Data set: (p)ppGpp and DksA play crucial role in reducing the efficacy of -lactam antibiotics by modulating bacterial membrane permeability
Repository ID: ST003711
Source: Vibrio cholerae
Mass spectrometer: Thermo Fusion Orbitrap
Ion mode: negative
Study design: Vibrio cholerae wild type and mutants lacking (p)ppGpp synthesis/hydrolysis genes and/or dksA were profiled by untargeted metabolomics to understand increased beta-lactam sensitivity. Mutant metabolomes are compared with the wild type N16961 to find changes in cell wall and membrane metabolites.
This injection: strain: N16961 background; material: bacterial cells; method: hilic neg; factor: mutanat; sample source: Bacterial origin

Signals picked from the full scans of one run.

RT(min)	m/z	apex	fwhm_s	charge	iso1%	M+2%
4.98	163.040	5.3e3	9	-	-	-
4.98	113.061	5.3e3	34	-	-	-
4.98	157.050	5.3e3	23	-	-	-
5.01	204.034	5.7e4	14	-	-	-
5.01	465.926	5.5e4	37	-	-	-
5.01	243.062	4.2e4	7	-	-	-
5.01	350.077	2.8e4	7	-	-	-
5.01	345.080	2.7e4	39	-	-	-
5.01	541.856	2.6e4	19	-	-	-
5.01	395.988	2.0e4	39	-	-	-
5.01	132.900	2.0e4	14	-	-	-
5.01	412.091	1.7e4	14	-	-	-
5.01	689.722	1.5e4	11	-	-	-
5.01	691.719	1.5e4	11	-	-	-
5.01	449.952	1.4e4	37	-	-	-
5.01	615.789	1.3e4	16	-	-	-
5.01	126.056	1.3e4	9	-	-	-
5.01	617.786	1.2e4	16	-	-	-
5.01	414.088	1.1e4	25	-	-	-
5.01	489.905	1.1e4	37	-	-	-
5.01	284.971	1.1e4	25	-	-	-
5.01	376.020	1.0e4	46	-	-	-
5.01	525.882	9.6e3	16	-	-	-
5.01	136.863	9.4e3	52	-	-	-
5.01	563.838	8.3e3	37	-	-	-
5.01	350.051	8.2e3	25	-	-	-
5.01	378.017	6.4e3	23	-	-	-
5.01	613.792	6.1e3	16	-	-	-
5.01	191.056	6.0e3	14	-	-	-
5.01	183.030	6.0e3	23	-	-	-
5.01	458.152	5.1e3	27	-	-	-
5.04	579.812	1.6e4	39	-	-	-
5.04	314.100	9.5e3	11	-	-	-
5.04	248.973	8.9e3	161	-	-	-
5.04	599.815	5.8e3	18	-	-	-
5.04	561.841	5.4e3	14	-	-	-
5.07	158.989	5.6e4	108	-	-	-
5.07	201.124	2.1e4	7	-	-	-
5.07	187.109	6.5e3	20	-	-	-
5.07	95.025	5.4e3	55	-	-	-
5.10	135.921	2.2e4	30	-	-	-
5.10	310.994	1.3e4	23	-	-	-
5.10	274.141	1.0e4	11	-	-	-
5.10	108.021	7.5e3	62	-	-	-
5.13	135.031	4.8e4	23	-	-	-
5.13	336.094	3.2e4	9	-	-	-
5.13	182.834	3.1e4	32	-	-	-
5.13	305.047	2.6e4	11	-	-	-
5.13	119.947	2.0e4	30	-	-	-
5.13	299.011	1.9e4	14	-	-	-
5.13	688.383	1.6e4	13	-	-	-
5.13	164.839	1.4e4	7	-	-	-
5.13	556.492	1.4e4	18	-	-	-
5.13	112.897	1.2e4	32	-	-	-
5.13	554.495	1.1e4	20	-	-	-
5.13	262.759	1.1e4	20	-	-	-
5.13	244.788	1.1e4	18	-	-	-
5.13	186.829	8.7e3	30	-	-	-
5.13	320.717	8.4e3	25	-	-	-
5.13	168.858	8.1e3	21	-	-	-
5.13	708.352	7.6e3	18	-	-	-
5.13	372.944	7.6e3	9	-	-	-
5.13	560.487	6.8e3	16	-	-	-
5.13	219.845	5.8e3	16	-	-	-
5.13	171.066	5.3e3	9	-	-	-
5.13	156.866	5.1e3	25	-	-	-
5.16	258.764	5.6e4	29	-	-	-
5.16	255.822	5.0e4	20	-	-	-
5.16	334.694	4.8e4	21	-	-	-
5.16	256.767	4.2e4	29	-	-	-
5.16	220.971	3.8e4	16	-	-	-
5.16	260.761	3.5e4	20	-	-	-
5.16	316.723	3.5e4	23	-	-	-
5.16	330.700	3.4e4	18	-	-	-
5.16	184.831	3.1e4	30	-	-	-
5.16	406.630	2.6e4	18	-	-	-
5.16	318.720	2.4e4	25	-	-	-
5.16	112.896	2.3e4	32	-	-	-
5.16	314.726	2.2e4	16	-	-	-
5.16	484.557	2.1e4	14	-	-	-
5.16	408.627	2.0e4	18	-	-	-
5.16	242.790	1.8e4	32	-	-	-
5.16	240.793	1.7e4	20	-	-	-
5.16	259.816	1.7e4	21	-	-	-
5.16	392.653	1.6e4	18	-	-	-
5.16	466.585	1.5e4	16	-	-	-
5.16	390.655	1.4e4	16	-	-	-
5.16	222.968	1.4e4	18	-	-	-
5.16	464.588	1.3e4	14	-	-	-
5.16	540.518	1.3e4	16	-	-	-
5.16	542.515	1.2e4	16	-	-	-
5.16	614.451	1.2e4	14	-	-	-
5.16	468.582	1.2e4	14	-	-	-
5.16	558.489	1.2e4	16	-	-	-
5.16	478.565	1.1e4	11	-	-	-
5.16	706.355	1.1e4	16	-	-	-
5.16	630.425	9.8e3	20	-	-	-
5.16	300.749	8.8e3	21	-	-	-
5.16	692.378	8.7e3	14	-	-	-
5.16	704.357	8.5e3	18	-	-	-
